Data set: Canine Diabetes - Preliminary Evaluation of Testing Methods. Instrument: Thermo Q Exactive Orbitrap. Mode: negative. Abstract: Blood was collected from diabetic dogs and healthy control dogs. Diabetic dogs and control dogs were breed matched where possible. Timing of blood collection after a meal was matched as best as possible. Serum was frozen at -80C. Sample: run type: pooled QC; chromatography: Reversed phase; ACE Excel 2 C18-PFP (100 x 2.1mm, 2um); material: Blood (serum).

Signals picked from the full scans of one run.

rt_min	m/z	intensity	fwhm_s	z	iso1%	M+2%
0.85	127.9989	3.4e4	6	-	-	-
0.87	75.0082	1.6e5	4	-	-	-
0.87	387.1143	5.3e4	2	-	-	-
0.87	115.0148	5.7e4	65	-	-	-
0.87	88.9009	7.1e4	1	-	-	-
0.87	431.1042	4.1e4	2	-	-	-
0.88	82.9538	6.4e4	3	-	-	-
0.88	144.9776	3.4e4	16	-	-	-
0.88	88.9663	1.9e5	3	-	-	-
0.89	298.9167	1.9e5	62	1	16	9
0.89	212.9675	4.5e4	3	-	-	-
0.89	138.0309	3.5e4	5	-	-	-
0.89	201.0683	2.2e5	2	1	4	-
0.89	100.9879	1.3e5	5	-	-	-
0.89	288.0034	4.4e4	2	-	-	-
0.89	117.0193	3.7e4	4	-	-	-
0.90	182.0435	1.8e5	2	1	4	-
0.90	272.0387	1.0e5	2	-	-	-
0.90	210.9722	8.3e4	3	-	-	-
0.90	245.0580	7.0e4	2	-	-	-
0.90	218.0200	4.5e4	2	-	-	-
0.90	250.0308	4.3e4	2	-	-	-
0.90	217.0149	4.0e4	4	-	-	-
0.90	288.9497	3.5e4	2	-	-	-
0.90	142.0508	3.4e4	2	-	-	-
0.90	263.0387	8.2e4	2	-	-	-
0.90	244.0137	7.9e4	2	-	-	-
0.90	228.0489	7.7e4	2	-	-	-
0.90	222.9356	1.4e5	15	-	-	-
0.90	230.9556	3.6e4	7	-	-	-
0.91	118.0145	1.5e5	70	-	-	-
0.91	149.0454	1.1e5	2	-	-	-
0.92	144.9229	9.0e4	64	-	-	-
0.92	101.0072	4.1e4	51	-	-	-
0.93	89.0097	2.0e5	19	-	-	-
0.93	152.9785	1.2e5	64	-	-	-
0.93	178.9774	9.2e4	63	-	-	-
0.93	343.9946	3.8e4	2	-	-	-
0.93	206.9725	5.2e4	62	-	-	-
0.94	257.8190	5.8e4	5	-	-	-
0.94	178.9490	4.8e4	63	-	-	-
0.94	231.8946	4.3e4	61	-	-	-
0.94	199.8050	3.3e4	5	-	-	-
0.95	89.0751	1.8e5	4	-	-	-
0.95	198.9363	1.8e5	64	-	-	-
0.95	100.9878	1.0e5	1	-	-	-
0.95	102.9487	4.2e4	36	-	-	-
0.95	88.8990	1.6e5	2	-	-	-
0.96	197.8079	5.7e4	5	-	-	-
0.97	88.9011	1.2e5	2	-	-	-
0.97	89.0768	8.6e4	2	-	-	-
0.97	195.8110	4.8e4	5	-	-	-
0.97	255.8220	5.7e4	5	-	-	-
0.99	322.8978	2.2e5	64	-	-	-
0.99	254.8844	4.4e4	61	-	-	-
0.99	88.9012	6.1e4	1	-	-	-
1.00	100.9879	1.2e5	7	-	-	-
1.00	88.8991	8.9e4	2	-	-	-
1.01	88.9652	1.9e5	20	-	-	-
1.02	379.0252	1.1e5	3	1	21	-
1.02	202.0157	5.4e4	3	-	-	-
1.03	148.9545	1.3e5	63	-	-	-
1.03	132.0124	8.0e4	2	-	-	-
1.03	351.0001	7.8e4	2	-	-	-
1.03	210.9721	5.7e4	2	-	-	-
1.03	97.0039	5.3e4	5	-	-	-
1.03	401.0067	3.5e4	2	-	-	-
1.03	394.9897	8.8e4	3	1	18	-
1.05	160.9178	6.7e4	64	-	-	-
1.05	208.9467	4.4e4	65	-	-	-
1.06	344.8798	6.6e4	63	-	-	-
1.07	115.0037	3.6e4	2	-	-	-
1.08	93.0076	7.0e4	69	-	-	-
1.08	258.9147	3.9e4	17	-	-	-
1.08	255.8221	3.7e4	3	-	-	-
1.08	197.8080	3.5e4	3	-	-	-
1.09	100.9879	1.1e5	2	-	-	-
1.09	154.9742	4.3e4	63	-	-	-
1.12	262.0014	3.8e4	2	-	-	-
1.12	92.0067	1.5e5	71	-	-	-
1.13	100.9879	1.1e5	2	-	-	-
1.14	170.9416	3.8e4	25	-	-	-
1.14	89.0749	1.1e5	1	-	-	-
1.14	150.9628	9.4e4	67	-	-	-
1.15	100.9879	1.2e5	3	-	-	-
1.15	88.8991	1.0e5	1	-	-	-
1.15	88.9008	8.7e4	4	-	-	-
1.15	89.0768	8.3e4	2	-	-	-
1.17	103.0034	1.3e5	15	-	-	-
1.17	197.8079	5.2e4	5	-	-	-
1.17	257.8192	4.8e4	5	-	-	-
1.17	255.8220	4.4e4	6	-	-	-
1.17	195.8110	3.7e4	4	-	-	-
1.19	127.9990	3.5e4	4	-	-	-
1.20	100.9879	1.1e5	6	-	-	-
1.21	201.0014	1.6e5	2	-	-	-
1.21	286.9693	3.8e4	2	-	-	-
1.21	218.9821	1.8e5	2	1	4	-
1.21	262.9720	8.5e4	2	-	-	-
1.21	146.9830	8.2e4	2	-	-	-
1.21	188.9492	5.2e4	2	-	-	-
1.21	129.0167	4.7e4	2	-	-	-
1.21	201.0382	4.6e4	1	-	-	-
1.21	224.9990	4.5e4	2	-	-	-
1.22	306.9617	4.7e4	1	-	-	-
1.23	248.9603	7.9e4	5	-	-	-
1.23	114.9896	6.3e4	5	-	-	-
1.23	202.0832	1.4e5	2	-	-	-
1.23	320.8861	3.5e4	9	-	-	-
1.23	292.0787	3.3e4	1	-	-	-
1.24	226.9785	3.4e4	2	-	-	-
1.25	180.9733	2.1e5	64	-	-	-
1.25	196.9206	9.8e4	64	-	-	-
1.25	84.0087	9.2e4	18	-	-	-
1.25	127.9989	3.4e4	12	-	-	-
1.25	148.0252	7.7e4	17	-	-	-
1.25	304.9141	6.2e4	62	-	-	-
1.26	164.9568	7.0e4	63	-	-	-
1.26	102.0196	4.6e4	23	-	-	-
1.26	130.0146	1.4e5	13	-	-	-
1.27	89.0751	1.7e5	3	-	-	-
1.27	231.9315	4.7e4	45	-	-	-
1.28	286.9333	4.8e4	38	-	-	-
1.28	197.8079	4.8e4	8	-	-	-
1.28	115.9990	5.3e4	29	-	-	-
1.29	88.9014	7.9e4	3	-	-	-
1.31	88.8991	1.4e5	1	-	-	-
1.31	111.0199	3.3e4	15	-	-	-
1.32	88.9012	9.7e4	2	-	-	-
1.32	89.0768	9.5e4	1	-	-	-
1.32	211.9812	3.4e4	23	-	-	-
1.32	146.0097	4.8e4	15	-	-	-
1.35	84.9903	1.7e5	64	-	-	-
1.37	111.9734	4.1e4	40	-	-	-
1.37	140.9861	3.7e4	33	-	-	-
1.37	310.9316	3.3e4	14	-	-	-
1.37	231.9553	4.2e4	46	-	-	-
1.38	216.0310	1.3e5	3	-	-	-
1.38	278.0014	6.8e4	3	-	-	-
1.38	89.0771	6.5e4	2	-	-	-
1.39	170.8332	3.7e4	5	-	-	-
1.39	418.9029	2.0e5	64	-	-	-
1.40	94.9804	3.8e4	7	-	-	-
1.40	226.9277	3.5e4	13	-	-	-
1.41	89.0098	2.1e5	16	-	-	-
1.41	89.0749	1.2e5	4	-	-	-
1.42	88.8993	1.2e5	2	-	-	-
1.42	175.9593	7.3e4	63	-	-	-
1.44	144.9446	3.8e4	56	-	-	-
1.44	100.9879	1.2e5	9	-	-	-
1.46	195.8109	3.5e4	9	-	-	-
1.46	240.9105	8.4e4	64	-	-	-
1.48	88.9651	2.1e5	14	-	-	-
1.48	89.0751	1.5e5	2	-	-	-
1.48	88.8990	1.1e5	2	-	-	-
1.48	88.9013	4.4e4	2	-	-	-
1.49	89.0766	7.4e4	2	-	-	-
1.49	84.0087	5.7e4	9	-	-	-
1.51	147.0298	4.1e4	4	-	-	-
1.52	117.9863	1.9e5	67	-	-	-
1.53	158.9786	7.9e4	63	-	-	-
1.53	89.0753	5.9e4	2	-	-	-
1.54	530.8797	3.8e4	27	-	-	-
1.54	100.9879	1.4e5	9	-	-	-
1.54	302.8982	3.7e4	20	-	-	-
1.55	256.9005	3.9e4	41	-	-	-
1.55	340.9369	3.7e4	10	-	-	-
1.55	88.9010	6.7e4	2	-	-	-
1.56	118.9873	6.4e4	65	-	-	-
1.57	202.9693	5.9e4	64	-	-	-
1.58	307.9289	8.7e4	65	-	-	-
1.58	152.9585	3.7e4	63	-	-	-
1.58	176.9616	7.5e4	63	-	-	-
1.59	88.8992	1.8e5	3	-	-	-
1.59	89.0747	1.6e5	2	-	-	-
1.60	88.9651	2.0e5	8	-	-	-
1.60	178.9577	8.4e4	64	-	-	-
1.60	242.9433	1.9e5	63	-	-	-
1.60	330.9232	4.8e4	49	-	-	-
1.61	88.9017	6.0e4	4	-	-	-
1.62	216.9299	1.6e5	65	-	-	-
1.63	334.9206	1.1e5	64	-	-	-
1.63	224.9627	6.4e4	62	-	-	-
1.63	92.9743	5.0e4	66	-	-	-
1.64	328.9076	4.0e4	61	-	-	-
1.64	263.9391	3.9e4	35	-	-	-
1.64	424.9202	5.7e4	63	-	-	-
1.65	128.9805	9.2e4	64	-	-	-
1.65	88.9006	8.3e4	1	-	-	-
1.65	88.9654	2.1e5	13	-	-	-
1.65	138.9649	4.9e4	64	-	-	-
1.66	246.9449	4.3e4	25	-	-	-
1.68	88.9008	8.0e4	2	-	-	-
1.68	256.9551	5.3e4	64	-	-	-
1.68	284.9175	7.0e4	63	-	-	-
1.68	156.9627	4.1e4	62	-	-	-
1.69	89.0769	5.9e4	1	-	-	-
1.69	268.9527	6.3e4	49	-	-	-
1.70	240.9278	1.4e5	63	1	4	-
1.70	201.9686	1.4e5	65	-	-	-
1.70	374.9128	4.8e4	57	-	-	-
1.70	246.9704	5.0e4	63	-	-	-
1.71	222.9471	9.0e4	65	-	-	-
1.72	172.9702	5.7e4	66	-	-	-
1.72	352.9308	4.0e4	57	-	-	-
1.73	312.8952	3.9e4	20	-	-	-
1.76	186.9648	1.7e5	65	-	-	-
1.77	134.9938	2.2e5	64	-	-	-
1.78	100.9879	1.3e5	13	-	-	-
1.79	255.8220	5.3e4	7	-	-	-
1.79	197.8079	4.3e4	10	-	-	-
1.79	195.8109	3.7e4	3	-	-	-
1.80	88.8991	1.1e5	1	-	-	-
1.80	208.9373	4.5e4	8	-	-	-
1.80	257.8191	5.0e4	5	-	-	-
1.80	308.9303	3.5e4	7	-	-	-
1.80	88.9010	8.6e4	2	-	-	-
1.81	115.0036	6.6e4	4	-	-	-
1.81	121.0296	4.0e4	51	-	-	-
1.83	89.0097	2.1e5	19	-	-	-
1.83	117.0192	4.1e4	6	-	-	-
1.83	89.0749	1.2e5	3	-	-	-
1.84	88.8992	1.2e5	2	-	-	-
1.84	322.9709	1.3e5	2	-	-	-
1.84	414.9748	1.1e5	2	-	-	-
1.84	430.9383	8.2e4	2	-	-	-
1.84	84.0087	5.9e4	15	-	-	-
1.84	250.9755	4.3e4	1	-	-	-
1.85	342.9594	6.9e4	2	-	-	-
1.85	293.9971	5.0e4	1	-	-	-
1.85	162.9885	4.4e4	8	-	-	-
1.85	264.9430	4.0e4	1	-	-	-
1.85	294.9933	2.0e5	3	-	-	-
1.85	280.9894	1.7e5	2	-	-	-
1.85	290.9452	1.4e5	2	-	-	-
1.85	324.9795	1.3e5	2	-	-	-
1.85	248.9787	1.2e5	2	-	-	-
1.85	324.9318	6.7e4	2	-	-	-
1.85	349.0022	6.4e4	1	-	-	-
1.85	232.9882	5.8e4	1	-	-	-
1.85	280.9153	5.1e4	1	-	-	-
1.85	532.9713	4.8e4	1	-	-	-
1.85	265.0268	4.7e4	1	-	-	-
1.85	386.9491	4.5e4	1	-	-	-
1.85	170.9609	3.9e4	1	-	-	-
1.85	318.9617	2.4e5	2	-	-	-
1.85	309.0173	1.1e5	2	-	-	-
1.85	216.0205	9.0e4	2	-	-	-
1.85	180.9993	5.0e4	1	-	-	-
1.86	510.9886	2.1e5	2	-	-	-
1.86	334.9355	1.6e5	2	-	-	-
1.86	517.0068	1.1e5	1	-	-	-
1.86	304.9730	6.9e4	2	-	-	-
1.86	458.9473	6.2e4	2	-	-	-
1.86	144.9777	5.9e4	3	-	-	-
1.86	176.9359	1.1e5	67	-	-	-
1.86	330.9918	1.1e5	2	-	-	-
1.86	442.9771	1.2e5	2	-	-	-
1.86	252.9472	9.3e4	2	-	-	-
1.87	650.9740	1.1e5	5	-	-	-
1.87	335.0070	1.0e5	2	-	-	-
1.87	218.0163	2.0e5	3	-	-	-
1.87	90.0178	1.8e5	2	-	-	-
1.88	641.0222	1.3e5	4	-	-	-
1.88	615.0269	1.4e5	2	-	-	-
1.89	89.0421	1.5e5	2	-	-	-
1.89	89.0110	7.0e4	2	-	-	-
1.89	620.0422	2.1e5	2	-	-	-
1.90	827.0297	1.8e5	2	-	-	-
1.90	101.0239	2.1e5	3	-	-	-
1.90	396.0564	1.6e5	1	-	-	-
1.91	310.9688	2.2e5	4	-	-	-
1.91	88.0113	1.7e5	1	-	-	-
1.91	625.0580	1.7e5	1	-	-	-
1.91	833.0478	6.4e4	2	-	-	-
1.91	134.0363	1.5e5	1	-	-	-
1.91	176.9359	1.3e5	60	-	-	-
1.92	435.9574	1.8e5	1	-	-	-
1.92	412.0511	1.4e5	3	-	-	-
1.92	89.0753	1.3e5	2	-	-	-
1.92	615.0244	7.4e4	1	-	-	-
1.92	88.9009	7.0e4	2	-	-	-
1.93	100.9877	2.2e5	4	-	-	-
1.93	92.0066	2.0e5	40	-	-	-
1.93	189.0038	1.7e5	3	-	-	-
1.94	636.0084	3.4e4	1	-	-	-
1.94	510.9887	1.9e5	3	-	-	-
1.94	882.9262	1.2e5	5	-	-	-
1.95	216.0200	9.3e4	3	-	-	-
1.95	421.9975	7.7e4	1	-	-	-
1.95	442.9763	1.2e5	2	-	-	-
1.95	280.9151	7.8e4	3	-	-	-
1.95	115.0036	7.3e4	5	-	-	-
1.95	458.9468	5.6e4	2	-	-	-
1.95	275.9760	4.9e4	2	-	-	-
1.95	334.9356	1.8e5	4	-	-	-
1.95	309.0171	1.6e5	3	-	-	-
1.95	330.9918	1.2e5	3	-	-	-
1.95	170.9608	3.8e4	2	-	-	-
1.96	349.0021	5.6e4	1	-	-	-
1.96	342.9593	5.5e4	4	-	-	-
1.96	219.0218	4.4e4	2	-	-	-
1.96	280.9895	1.4e5	5	-	-	-
1.96	324.9316	8.0e4	2	-	-	-
1.96	517.0074	7.9e4	3	-	-	-
1.96	93.0075	7.7e4	3	-	-	-
1.96	252.9471	7.1e4	3	-	-	-
1.96	144.9778	6.0e4	2	-	-	-
1.96	180.9991	5.7e4	4	-	-	-
1.96	428.9879	5.2e4	3	-	-	-
1.96	260.0102	3.9e4	1	-	-	-
1.96	294.9930	1.8e5	4	1	8	-
1.96	324.9794	1.6e5	4	-	-	-
1.96	290.9453	1.2e5	4	-	-	-
1.96	304.9727	6.7e4	3	-	-	-
1.96	232.9881	6.7e4	2	-	-	-
1.96	532.9696	3.7e4	2	-	-	-
1.97	130.0145	6.7e4	16	-	-	-
1.97	128.0351	4.4e4	2	-	-	-
1.97	448.9941	3.9e4	2	-	-	-
1.97	250.9752	3.5e4	3	-	-	-
1.97	248.9787	1.4e5	3	-	-	-
1.97	322.9709	1.2e5	4	-	-	-
1.97	191.2953	7.0e4	1	-	-	-
1.97	430.9384	7.6e4	4	-	-	-
1.97	264.9430	4.0e4	2	-	-	-
1.98	414.9749	1.3e5	4	-	-	-
1.98	278.9797	6.6e4	14	-	-	-
1.99	293.9972	4.5e4	4	-	-	-
1.99	98.0244	6.0e4	6	-	-	-
2.00	89.0751	1.8e5	1	-	-	-
2.00	88.8989	1.2e5	2	-	-	-
2.02	88.9651	2.3e5	5	-	-	-
2.02	232.9745	1.8e5	14	-	-	-
2.04	100.9879	1.5e5	13	-	-	-
2.04	208.9373	4.7e4	14	-	-	-
2.04	312.8952	3.9e4	14	-	-	-
2.05	112.0039	3.5e4	19	-	-	-
2.06	218.9598	3.4e4	3	-	-	-
2.07	231.9782	4.2e4	13	-	-	-
2.08	88.8993	9.5e4	2	-	-	-
2.08	184.9702	3.4e4	10	-	-	-
2.10	197.8079	3.4e4	6	-	-	-
2.10	164.9272	1.8e5	15	-	-	-
2.10	231.9553	3.5e4	10	-	-	-
2.10	257.8191	3.9e4	7	-	-	-
2.11	352.9308	3.6e4	14	-	-	-
2.11	144.9229	8.1e4	201	-	-	-
2.12	255.8220	4.4e4	11	-	-	-
2.12	121.0295	4.0e4	16	-	-	-
2.13	89.0752	1.2e5	3	-	-	-
2.13	160.9179	6.1e4	169	-	-	-
2.14	148.0251	4.3e4	53	-	-	-
2.14	204.9795	1.1e5	13	-	-	-
2.14	88.9012	6.4e4	3	-	-	-
2.15	208.9169	5.8e4	14	-	-	-
2.15	424.9201	5.3e4	13	-	-	-
2.15	246.9705	5.4e4	14	-	-	-
2.15	203.9831	3.7e4	9	-	-	-
2.16	322.8978	1.8e5	16	-	-	-
2.16	374.9128	4.6e4	13	-	-	-
2.16	138.9649	4.5e4	15	-	-	-
2.17	136.9323	4.1e4	9	-	-	-
2.17	254.8844	4.1e4	25	-	-	-
2.17	166.9243	6.6e4	13	-	-	-
2.17	148.9439	5.0e4	11	-	-	-
2.17	244.9286	3.5e4	2	-	-	-
2.17	328.9075	4.0e4	12	-	-	-
2.20	178.8840	7.7e4	15	-	-	-
2.20	134.8654	5.7e4	21	-	-	-
2.20	302.8982	4.0e4	6	-	-	-
2.21	88.8992	1.2e5	1	-	-	-
2.21	89.0765	8.6e4	2	-	-	-
2.21	310.9314	4.6e4	7	-	-	-
2.21	102.9487	3.8e4	33	-	-	-
2.22	89.0238	1.3e5	226	-	-	-
2.22	96.0087	3.4e4	3	-	-	-
2.22	240.9278	1.6e5	307	-	-	-
2.23	237.0015	8.6e4	3	-	-	-
2.23	147.0298	6.8e4	4	-	-	-
2.23	84.9903	1.9e5	316	-	-	-
2.23	89.0749	1.3e5	3	-	-	-
2.23	202.9997	9.4e4	4	-	-	-
2.23	91.0219	4.8e4	3	-	-	-
2.23	154.9742	4.6e4	10	-	-	-
2.23	237.0243	4.1e4	4	-	-	-
2.23	128.0354	3.5e4	3	-	-	-
2.23	219.9493	3.5e4	12	-	-	-
2.23	194.9272	1.5e5	3	-	-	-
2.23	178.9774	1.5e5	5	-	-	-
2.23	77.0060	1.3e5	3	-	-	-
2.23	105.0191	1.2e5	6	-	-	-
2.23	125.9503	9.7e4	3	-	-	-
2.23	294.9803	9.2e4	5	-	-	-
2.23	382.9600	7.9e4	4	-	-	-
2.23	150.9828	5.2e4	4	-	-	-
2.23	166.9656	4.1e4	3	-	-	-
2.23	247.0234	3.9e4	2	-	-	-
2.23	308.9596	3.8e4	2	-	-	-
2.23	79.9565	3.3e4	2	-	-	-
